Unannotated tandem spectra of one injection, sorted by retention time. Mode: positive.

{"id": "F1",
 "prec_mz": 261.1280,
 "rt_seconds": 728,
 "mz_array": [161.9636, 179.1278, 191.1181, 230.8915, 259.1241, 261.1242],
 "intensity_array": [8, 7, 12, 12, 6, 1000]}

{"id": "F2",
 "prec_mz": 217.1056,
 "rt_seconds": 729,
 "mz_array": [123.0616, 146.0720, 147.0925, 189.0928, 199.0987, 202.0958, 217.1076],
 "intensity_array": [171, 89, 109, 99, 97, 71, 1000]}

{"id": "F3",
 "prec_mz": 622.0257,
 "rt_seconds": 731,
 "mz_array": [206.9656, 269.9331, 287.9509, 289.9401, 331.9549, 351.9835, 393.9712, 395.9734, 396.9923, 413.9726, 415.9640, 455.9695, 456.0183, 475.9911, 478.0012, 539.9880, 540.1084, 540.9711, 541.0327, 558.0104, 558.0673, 622.0319],
 "intensity_array": [16, 23, 18, 25, 34, 17, 64, 23, 16, 41, 45, 31, 17, 67, 70, 124, 45, 21, 35, 70, 43, 1000]}

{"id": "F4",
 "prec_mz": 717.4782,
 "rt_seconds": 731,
 "mz_array": [121.0849, 135.1248, 159.9648, 194.9987, 196.0005, 216.9209, 239.2364, 258.9392, 378.2410, 437.2092, 475.2002, 475.2915, 492.0407, 493.2845, 508.9380, 518.6852, 523.4670, 523.5248, 524.5042, 525.5245, 550.0692, 591.2745],
 "intensity_array": [57, 45, 53, 1000, 114, 51, 50, 65, 52, 54, 46, 47, 57, 45, 59, 66, 76, 80, 116, 47, 51, 47]}

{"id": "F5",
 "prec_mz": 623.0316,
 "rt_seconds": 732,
 "mz_array": [228.9784, 285.9471, 289.9499, 331.9439, 332.9440, 333.9567, 351.9632, 352.9381, 353.9656, 393.9691, 413.9774, 415.9612, 416.9774, 456.0013, 458.0010, 475.9934, 477.9965, 478.9950, 540.0043, 541.0155, 558.0112, 623.0224],
 "intensity_array": [65, 67, 57, 64, 76, 62, 196, 60, 64, 190, 149, 151, 64, 156, 56, 160, 392, 65, 1000, 59, 357, 796]}

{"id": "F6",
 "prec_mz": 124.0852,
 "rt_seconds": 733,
 "mz_array": [109.0720, 110.0778, 124.0876],
 "intensity_array": [77, 110, 1000]}

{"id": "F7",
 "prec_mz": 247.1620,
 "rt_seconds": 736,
 "mz_array": [95.0770, 109.0793, 124.0802, 124.1071, 125.0783, 125.1053, 148.0488, 148.0763, 149.0772, 165.1072, 186.0878, 187.1165, 188.0898, 189.0815, 189.1154, 190.1260, 191.0963, 191.1197, 201.1243, 202.0786, 204.1465, 231.1164],
 "intensity_array": [90, 118, 1000, 81, 91, 63, 73, 290, 73, 151, 100, 154, 100, 74, 126, 71, 56, 76, 92, 75, 75, 94]}

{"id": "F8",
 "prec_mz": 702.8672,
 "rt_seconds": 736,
 "mz_array": [127.1403, 158.9458, 158.9631, 194.9666, 226.8829, 226.9209, 226.9513, 227.9313, 228.8528, 294.8931, 296.9018, 317.8840, 327.0754, 345.8441, 354.8185, 362.8895, 362.9370, 453.2277, 498.9081, 546.6719, 563.4176, 618.4052],
 "intensity_array": [160, 298, 485, 137, 334, 1000, 788, 214, 135, 145, 179, 124, 206, 153, 185, 137, 265, 187, 124, 244, 120, 168]}

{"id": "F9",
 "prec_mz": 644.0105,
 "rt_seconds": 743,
 "mz_array": [118.9644, 210.9069, 230.8819, 246.8663, 271.9721, 287.8436, 305.1554, 326.9106, 338.8563, 365.7964, 379.7476, 390.7761, 438.8552, 473.4625, 512.7450, 530.7072, 602.0452, 610.6982, 640.5493, 641.1072, 641.5457, 644.0125],
 "intensity_array": [118, 105, 130, 96, 107, 111, 96, 122, 123, 105, 125, 101, 110, 133, 92, 122, 118, 100, 97, 108, 108, 1000]}

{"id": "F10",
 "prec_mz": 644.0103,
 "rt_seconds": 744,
 "mz_array": [143.9579, 181.8703, 228.8556, 239.9026, 248.8947, 295.2156, 306.8052, 310.0060, 342.1834, 363.7935, 365.7846, 365.8382, 367.8263, 442.1820, 473.2656, 474.9678, 552.7924, 581.5339, 602.8807, 604.0253, 622.0267, 644.0095],
 "intensity_array": [68, 68, 106, 83, 88, 69, 78, 88, 78, 98, 113, 68, 88, 106, 68, 91, 102, 77, 69, 81, 71, 1000]}

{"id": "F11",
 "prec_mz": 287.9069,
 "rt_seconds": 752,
 "mz_array": [156.8597, 156.8893, 160.9243, 164.8876, 171.8989, 172.8521, 172.8873, 174.8917, 183.8660, 186.8593, 190.8607, 192.9007, 197.8844, 200.8571, 201.8596, 202.8738, 204.8501, 208.8875, 215.8874, 219.9933, 226.8922, 237.9068],
 "intensity_array": [330, 115, 132, 111, 130, 1000, 160, 224, 136, 121, 368, 126, 125, 400, 197, 207, 151, 326, 162, 115, 372, 120]}

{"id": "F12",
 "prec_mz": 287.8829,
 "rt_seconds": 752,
 "mz_array": [128.8653, 156.8620, 162.8770, 170.8397, 170.8702, 172.8571, 172.8955, 173.8617, 180.9123, 188.8780, 190.8709, 198.8908, 200.8573, 201.8657, 202.8641, 206.9007, 208.8774, 226.8726, 226.8962, 226.9293, 228.9127, 246.8567],
 "intensity_array": [129, 307, 142, 150, 187, 1000, 135, 216, 120, 115, 789, 188, 347, 169, 302, 112, 480, 130, 117, 239, 112, 130]}

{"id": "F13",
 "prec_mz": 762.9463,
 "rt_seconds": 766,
 "mz_array": [421.9059, 507.7636, 539.9564, 556.2811, 601.9866, 622.0110, 622.0475, 653.9987, 655.9429, 675.9520, 675.9780, 677.8937, 677.9615, 678.0087, 695.9338, 695.9841, 696.0338, 719.9862, 721.9514, 722.0042, 722.9485, 739.9470],
 "intensity_array": [148, 152, 178, 167, 329, 246, 323, 152, 129, 148, 133, 200, 1000, 578, 264, 174, 214, 183, 713, 233, 170, 417]}

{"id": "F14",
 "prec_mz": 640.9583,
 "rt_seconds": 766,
 "mz_array": [204.9224, 364.7720, 386.6992, 433.3004, 434.2291, 435.7691, 447.6974, 475.7343, 480.8317, 500.7053, 517.9924, 537.9935, 539.9960, 572.6991, 578.6613, 581.9948, 600.9837, 601.8481, 601.9993, 602.9988, 604.9904, 622.0158],
 "intensity_array": [165, 90, 115, 79, 154, 88, 104, 142, 129, 96, 86, 88, 94, 167, 104, 111, 100, 94, 1000, 102, 86, 123]}

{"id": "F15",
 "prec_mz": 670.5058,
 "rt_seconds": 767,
 "mz_array": [206.9601, 238.8648, 269.9303, 344.8617, 394.9477, 424.3482, 458.7928, 474.1404, 475.9835, 477.9720, 502.0175, 519.9937, 540.0048, 558.0074, 582.0192, 602.0031, 602.0543, 622.0162, 623.0150, 623.0751, 624.0129, 649.0502],
 "intensity_array": [21, 21, 35, 20, 39, 22, 20, 17, 29, 48, 19, 23, 67, 17, 32, 61, 39, 1000, 398, 127, 107, 29]}

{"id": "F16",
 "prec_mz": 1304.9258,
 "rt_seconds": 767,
 "mz_array": [246.8359, 296.8810, 448.9803, 622.0236, 623.0107, 683.8561, 683.9283, 684.1036, 701.9307, 702.8871, 702.9331, 703.9502, 703.9984, 704.9324, 711.9199, 711.9582, 713.9445, 740.0461, 767.6031, 883.9969, 919.8781, 1304.9128],
 "intensity_array": [189, 126, 193, 200, 124, 147, 231, 145, 1000, 143, 237, 609, 200, 124, 595, 317, 258, 145, 134, 126, 137, 284]}

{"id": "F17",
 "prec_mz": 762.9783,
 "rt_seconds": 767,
 "mz_array": [140.0735, 268.9300, 455.9783, 487.9007, 502.0060, 519.9870, 540.0085, 542.0034, 580.1931, 582.0305, 602.0320, 602.1287, 622.0321, 676.9694, 677.9019, 677.9825, 678.9722, 695.9825, 721.9657, 722.3088, 722.9468, 739.9789],
 "intensity_array": [114, 112, 159, 134, 106, 98, 112, 163, 105, 98, 641, 145, 282, 187, 123, 935, 114, 395, 1000, 102, 110, 400]}

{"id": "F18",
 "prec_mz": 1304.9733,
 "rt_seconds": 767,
 "mz_array": [125.0297, 159.9577, 589.2423, 622.0408, 649.6413, 683.9471, 684.0302, 685.9477, 701.8511, 701.9631, 702.9462, 702.9825, 703.0195, 703.9600, 704.9586, 711.9762, 712.9803, 713.9647, 729.9390, 1090.9312, 1262.1304, 1304.9642],
 "intensity_array": [183, 135, 169, 197, 232, 270, 152, 195, 148, 1000, 225, 152, 141, 758, 133, 618, 131, 449, 191, 169, 137, 575]}

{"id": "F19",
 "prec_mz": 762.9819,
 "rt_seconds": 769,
 "mz_array": [145.0706, 252.8663, 385.8765, 422.2724, 439.9910, 602.0099, 620.8785, 622.0446, 623.0174, 637.9511, 638.9992, 646.6415, 655.9621, 677.9647, 678.9576, 679.0027, 695.9674, 696.9849, 701.9341, 721.9544, 722.9435, 739.9709],
 "intensity_array": [104, 115, 100, 83, 101, 292, 84, 133, 104, 143, 99, 87, 159, 1000, 205, 139, 465, 153, 92, 899, 239, 176]}

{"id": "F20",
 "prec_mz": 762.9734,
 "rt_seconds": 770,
 "mz_array": [148.9356, 253.8688, 314.0301, 338.8434, 347.4047, 360.8656, 501.9992, 540.0130, 602.0233, 603.0399, 622.0245, 622.0578, 675.9639, 676.0186, 677.9617, 678.9595, 693.9888, 695.9752, 705.9758, 711.9793, 721.9503, 722.9658],
 "intensity_array": [126, 126, 135, 138, 115, 131, 127, 279, 234, 169, 297, 139, 320, 131, 1000, 268, 163, 369, 120, 111, 764, 369]}

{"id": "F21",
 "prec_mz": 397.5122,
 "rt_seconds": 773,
 "mz_array": [115.9318, 115.9617, 131.9703, 131.9885, 133.9670, 133.9901, 154.9574, 224.9279, 227.9180, 229.9153, 243.9400, 277.9734, 289.9558, 306.9720, 307.9674, 316.9794, 318.9150, 331.9560, 337.9901, 356.9926, 373.9632, 391.9380],
 "intensity_array": [239, 1000, 211, 190, 352, 307, 192, 211, 207, 237, 226, 200, 192, 222, 215, 209, 256, 279, 463, 250, 228, 203]}

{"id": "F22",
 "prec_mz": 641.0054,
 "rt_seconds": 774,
 "mz_array": [143.9877, 236.9418, 250.8709, 356.8168, 395.8782, 400.7818, 448.7865, 492.7480, 517.9943, 521.7323, 539.9714, 540.0149, 541.9996, 564.5906, 568.7361, 601.9060, 601.9869, 602.0702, 603.0521, 604.0271, 619.9553, 621.9952],
 "intensity_array": [271, 248, 102, 286, 188, 180, 222, 244, 154, 203, 229, 425, 139, 105, 214, 128, 1000, 417, 334, 180, 226, 237]}

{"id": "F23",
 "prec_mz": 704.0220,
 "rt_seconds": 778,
 "mz_array": [193.1037, 290.9343, 338.7295, 426.8481, 481.3048, 561.9670, 564.0134, 583.0219, 601.9955, 602.0269, 622.0516, 638.5103, 643.8942, 643.9417, 643.9805, 644.0074, 644.0593, 644.9399, 644.9950, 645.0406, 680.0323, 695.9995],
 "intensity_array": [145, 138, 185, 140, 136, 115, 141, 113, 115, 73, 214, 94, 67, 425, 352, 346, 1000, 140, 130, 184, 140, 76]}

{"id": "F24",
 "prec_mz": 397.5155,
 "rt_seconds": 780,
 "mz_array": [113.9624, 113.9775, 114.9605, 115.9576, 116.9441, 133.9593, 133.9883, 136.9488, 251.8323, 271.0342, 277.9912, 287.9501, 292.9296, 297.9778, 304.0071, 309.0010, 316.9850, 318.0102, 319.0184, 323.2914, 329.0060, 374.9681],
 "intensity_array": [159, 174, 124, 1000, 159, 232, 203, 180, 125, 220, 151, 148, 130, 144, 134, 179, 141, 130, 141, 127, 194, 153]}

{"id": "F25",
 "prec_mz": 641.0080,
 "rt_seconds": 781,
 "mz_array": [355.9520, 395.7758, 431.7385, 433.7552, 463.9454, 477.9301, 517.9352, 518.0661, 538.0095, 540.0233, 540.0623, 542.5364, 558.0242, 567.1272, 581.9479, 582.0083, 602.0065, 602.0853, 602.1302, 602.9407, 603.0128, 621.9730],
 "intensity_array": [90, 107, 118, 129, 135, 126, 124, 152, 166, 138, 152, 205, 199, 185, 146, 160, 1000, 441, 180, 188, 211, 110]}

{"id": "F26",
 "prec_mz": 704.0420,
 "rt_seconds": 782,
 "mz_array": [168.0094, 393.9910, 448.7955, 490.7016, 496.1617, 522.6711, 549.9419, 594.1182, 601.9855, 604.9615, 608.8060, 620.5457, 621.0677, 643.9058, 644.0023, 644.0966, 644.9957, 645.1063, 646.0276, 646.1093, 685.9495, 693.0052],
 "intensity_array": [86, 96, 55, 66, 49, 45, 58, 58, 82, 61, 48, 58, 56, 115, 1000, 368, 200, 126, 94, 52, 78, 60]}

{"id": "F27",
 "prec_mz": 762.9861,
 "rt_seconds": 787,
 "mz_array": [342.9443, 351.0023, 386.3099, 504.5046, 540.0001, 540.0419, 549.9105, 582.0366, 602.0182, 622.0627, 677.8712, 677.9807, 678.8929, 678.9688, 679.0108, 685.9470, 693.9911, 695.9619, 696.9449, 721.9591, 722.9568, 739.9594],
 "intensity_array": [132, 134, 149, 170, 177, 177, 146, 168, 694, 269, 210, 1000, 157, 140, 145, 146, 132, 659, 222, 930, 196, 233]}

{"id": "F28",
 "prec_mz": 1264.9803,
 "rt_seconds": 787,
 "mz_array": [401.7363, 456.8776, 490.8520, 547.2502, 585.7589, 623.0077, 631.6632, 633.0256, 644.0219, 644.9931, 645.0411, 645.1125, 680.6449, 785.2852, 830.5579, 974.9455, 1043.5504, 1068.7380, 1083.2645, 1180.6671, 1182.6033],
 "intensity_array": [109, 90, 87, 156, 101, 102, 95, 123, 1000, 94, 163, 85, 54, 158, 71, 47, 66, 57, 85, 94, 149]}

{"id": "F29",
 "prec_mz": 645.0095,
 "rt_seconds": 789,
 "mz_array": [199.9670, 491.7947, 563.6359, 622.0258, 640.4595, 645.0024],
 "intensity_array": [631, 476, 369, 1000, 810, 452]}

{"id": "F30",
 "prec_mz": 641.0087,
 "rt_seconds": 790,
 "mz_array": [371.8478, 421.8424, 455.9070, 477.7049, 487.7144, 492.7447, 555.9893, 582.0236, 601.8431, 601.8928, 602.0245, 602.9305, 603.0055, 622.0097, 637.8554],
 "intensity_array": [137, 141, 97, 72, 83, 187, 107, 109, 52, 123, 1000, 103, 80, 89, 163]}

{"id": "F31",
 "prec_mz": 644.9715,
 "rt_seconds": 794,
 "mz_array": [115.9556, 306.9189, 312.0020, 350.8580, 414.7097, 431.8474, 439.0880, 448.8216, 497.0048, 498.6988, 539.9548, 541.6281, 551.7506, 567.1854, 580.2181, 582.9364, 600.0772, 601.9993, 602.0913, 602.9210, 603.0886, 644.9672],
 "intensity_array": [391, 217, 256, 202, 202, 333, 236, 337, 171, 209, 171, 233, 202, 260, 233, 314, 225, 341, 291, 233, 174, 1000]}

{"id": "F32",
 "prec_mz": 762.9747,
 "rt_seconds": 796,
 "mz_array": [244.9133, 289.9987, 366.9387, 413.8990, 539.9982, 601.9949, 602.0451, 611.7188, 677.9413, 677.9638, 678.9238, 682.5909, 686.0115, 695.9378, 695.9861, 696.0211, 696.0950, 696.9736, 706.0009, 721.8915, 721.9734, 739.9461],
 "intensity_array": [142, 147, 154, 177, 166, 499, 304, 156, 1000, 878, 211, 147, 139, 158, 189, 269, 135, 129, 220, 185, 568, 295]}

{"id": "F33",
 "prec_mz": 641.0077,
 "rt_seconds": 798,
 "mz_array": [153.8463, 310.0153, 350.0302, 404.7353, 458.1052, 506.7877, 552.6782, 575.6927, 582.0117, 599.2154, 601.0735, 601.5776, 601.9993, 602.1023, 603.0259, 605.0037, 622.0247, 638.9500],
 "intensity_array": [166, 178, 150, 228, 128, 156, 106, 159, 297, 228, 184, 203, 1000, 153, 506, 128, 137, 350]}

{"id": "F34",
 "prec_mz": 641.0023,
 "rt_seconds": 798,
 "mz_array": [168.0068, 297.8752, 393.9637, 395.9635, 410.8767, 437.9284, 439.0031, 458.0066, 473.8286, 480.9863, 498.9774, 510.4770, 518.0134, 518.9615, 521.3402, 562.0352, 581.9485, 601.9531, 602.0340, 603.0401, 603.5897, 619.9975],
 "intensity_array": [256, 176, 115, 107, 104, 117, 121, 100, 98, 119, 70, 244, 219, 98, 55, 164, 80, 248, 1000, 223, 68, 109]}

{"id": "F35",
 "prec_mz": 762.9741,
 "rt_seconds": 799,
 "mz_array": [351.9503, 439.9875, 456.7966, 484.8986, 518.0007, 519.9993, 540.0035, 564.0317, 581.9050, 649.7071, 675.9747, 677.2659, 677.9634, 693.9488, 695.9681, 696.0045, 705.9617, 706.0023, 721.9632, 722.9749, 723.9698, 739.9539],
 "intensity_array": [150, 155, 130, 125, 116, 171, 142, 119, 152, 150, 116, 121, 1000, 186, 177, 186, 188, 207, 654, 155, 126, 273]}

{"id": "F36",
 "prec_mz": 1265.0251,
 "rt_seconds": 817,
 "mz_array": [129.0158, 317.8647, 428.7597, 537.6247, 564.8058, 568.8127, 584.6264, 600.9105, 622.0759, 623.0157, 625.5494, 641.6571, 643.8196, 644.0198, 645.0205, 645.7795, 756.6389, 869.9409, 1013.8687, 1014.7602, 1066.7566, 1144.5895],
 "intensity_array": [104, 57, 57, 70, 75, 80, 68, 67, 68, 99, 109, 51, 52, 1000, 85, 69, 69, 61, 67, 57, 61, 58]}

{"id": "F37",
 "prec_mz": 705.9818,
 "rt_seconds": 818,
 "mz_array": [310.9978, 350.8925, 378.8825, 455.9945, 484.7776, 504.7485, 518.0073, 581.5547, 582.9858, 589.9587, 596.8962, 602.0451, 603.0268, 618.0058, 621.0427, 622.0731, 644.0082, 645.0009, 645.9917, 646.0241, 685.9716, 705.9825],
 "intensity_array": [123, 129, 112, 164, 94, 145, 114, 112, 121, 94, 116, 591, 193, 108, 225, 129, 1000, 193, 187, 148, 308, 921]}

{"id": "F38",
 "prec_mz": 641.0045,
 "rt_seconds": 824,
 "mz_array": [297.9435, 321.0133, 351.9622, 378.8442, 413.9743, 423.9660, 455.9861, 477.9871, 490.7589, 520.0133, 537.9534, 551.7318, 555.9264, 561.9653, 582.0005, 602.0245, 603.0519, 640.9952],
 "intensity_array": [59, 30, 44, 33, 85, 45, 63, 60, 29, 62, 62, 51, 50, 64, 100, 1000, 101, 134]}

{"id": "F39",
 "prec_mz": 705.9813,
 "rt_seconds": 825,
 "mz_array": [234.8477, 338.8958, 361.8214, 518.0583, 520.0017, 534.7752, 535.8818, 552.0032, 579.8356, 582.0817, 601.9777, 602.0205, 602.0613, 603.0261, 604.0424, 622.0023, 622.0287, 643.9931, 644.9361, 667.9467, 687.0444, 687.9943],
 "intensity_array": [121, 85, 145, 126, 113, 84, 101, 94, 99, 147, 208, 237, 292, 84, 107, 101, 196, 1000, 123, 109, 90, 82]}

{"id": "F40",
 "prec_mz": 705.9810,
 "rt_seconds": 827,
 "mz_array": [330.9987, 332.0048, 368.9658, 473.9393, 477.9454, 517.9984, 518.0311, 519.9333, 539.9830, 582.0197, 602.0357, 603.0014, 622.0416, 622.0881, 640.0145, 644.0178, 645.0496, 646.0004, 657.9600, 686.0299, 690.7136, 705.9745],
 "intensity_array": [118, 102, 114, 124, 112, 98, 124, 102, 100, 91, 598, 130, 337, 134, 89, 699, 144, 102, 102, 311, 154, 1000]}

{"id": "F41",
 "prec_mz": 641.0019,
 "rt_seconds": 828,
 "mz_array": [125.9944, 220.9242, 268.9347, 282.9033, 308.8759, 355.9621, 384.8743, 459.1283, 464.8124, 517.9937, 537.8934, 539.9975, 562.0015, 582.0208, 602.0126, 602.0576, 603.0046, 603.0266, 603.0854, 621.9681, 637.9791, 640.9951],
 "intensity_array": [126, 96, 94, 96, 73, 116, 71, 93, 77, 83, 120, 73, 78, 159, 1000, 746, 125, 159, 88, 73, 104, 391]}

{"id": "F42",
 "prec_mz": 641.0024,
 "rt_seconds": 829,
 "mz_array": [269.9354, 341.7944, 378.9758, 388.8168, 426.7397, 448.7774, 472.8470, 481.1977, 514.0995, 518.0068, 520.0062, 521.9826, 539.9911, 540.0519, 582.0120, 602.0166, 602.9758, 603.0218, 604.0352, 622.0102, 630.9836, 631.4656],
 "intensity_array": [94, 71, 80, 98, 65, 107, 90, 88, 76, 73, 71, 128, 94, 88, 175, 1000, 88, 77, 115, 109, 68, 121]}

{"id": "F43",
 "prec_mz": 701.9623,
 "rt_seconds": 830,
 "mz_array": [396.0900, 432.1700, 455.9845, 480.8387, 501.0008, 543.9096, 554.7648, 556.6884, 562.0075, 582.0275, 602.0210, 622.0212, 623.0221, 642.0308, 644.0059, 645.0142],
 "intensity_array": [107, 116, 94, 88, 55, 49, 69, 114, 92, 69, 243, 176, 88, 79, 1000, 113]}

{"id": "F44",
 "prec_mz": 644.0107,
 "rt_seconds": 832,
 "mz_array": [274.9360, 280.9751, 290.8590, 307.9750, 382.9185, 399.8533, 433.9958, 455.9823, 456.9756, 511.9345, 539.9959, 549.8590, 562.0223, 582.0403, 600.0054, 601.9780, 602.0249, 619.9598, 621.4988, 637.9828, 641.0887, 644.0123],
 "intensity_array": [70, 84, 73, 80, 77, 85, 74, 75, 70, 80, 96, 108, 85, 88, 92, 80, 616, 107, 137, 98, 81, 1000]}

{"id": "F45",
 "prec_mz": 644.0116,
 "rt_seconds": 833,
 "mz_array": [215.9254, 248.9817, 324.9146, 324.9331, 391.9941, 414.0203, 450.7415, 455.9886, 456.0249, 499.9691, 516.7338, 518.0108, 526.0560, 582.0247, 597.9178, 601.9986, 602.0352, 602.0654, 603.0259, 620.9890, 626.0219, 640.0066],
 "intensity_array": [195, 230, 199, 300, 338, 230, 240, 355, 247, 205, 310, 195, 209, 338, 307, 529, 731, 1000, 352, 261, 188, 432]}

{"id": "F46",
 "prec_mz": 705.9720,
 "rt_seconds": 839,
 "mz_array": [328.9661, 438.7731, 516.8123, 518.6880, 551.6195, 601.9312, 601.9826, 602.0509, 603.0142, 608.7557, 621.9800, 637.9343, 643.9006, 644.0076, 644.0793, 644.2690, 644.9148, 645.0028, 645.0320, 645.0873, 663.3824, 686.0400],
 "intensity_array": [103, 76, 103, 96, 81, 255, 167, 413, 102, 81, 126, 78, 196, 1000, 486, 78, 102, 132, 128, 93, 91, 108]}

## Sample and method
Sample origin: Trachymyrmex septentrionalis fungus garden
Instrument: maXis
Preparation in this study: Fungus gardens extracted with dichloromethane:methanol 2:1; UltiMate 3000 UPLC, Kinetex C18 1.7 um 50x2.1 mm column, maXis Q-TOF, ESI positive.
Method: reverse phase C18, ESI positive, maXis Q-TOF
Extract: dichloromethane-methanol 2:1
Material: fungus garden
Latitude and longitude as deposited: 34.39 N, 79.00 W
Project: IIN - Fungus-growing T. septentrionalis Gardens Extracts LC-MS/MS
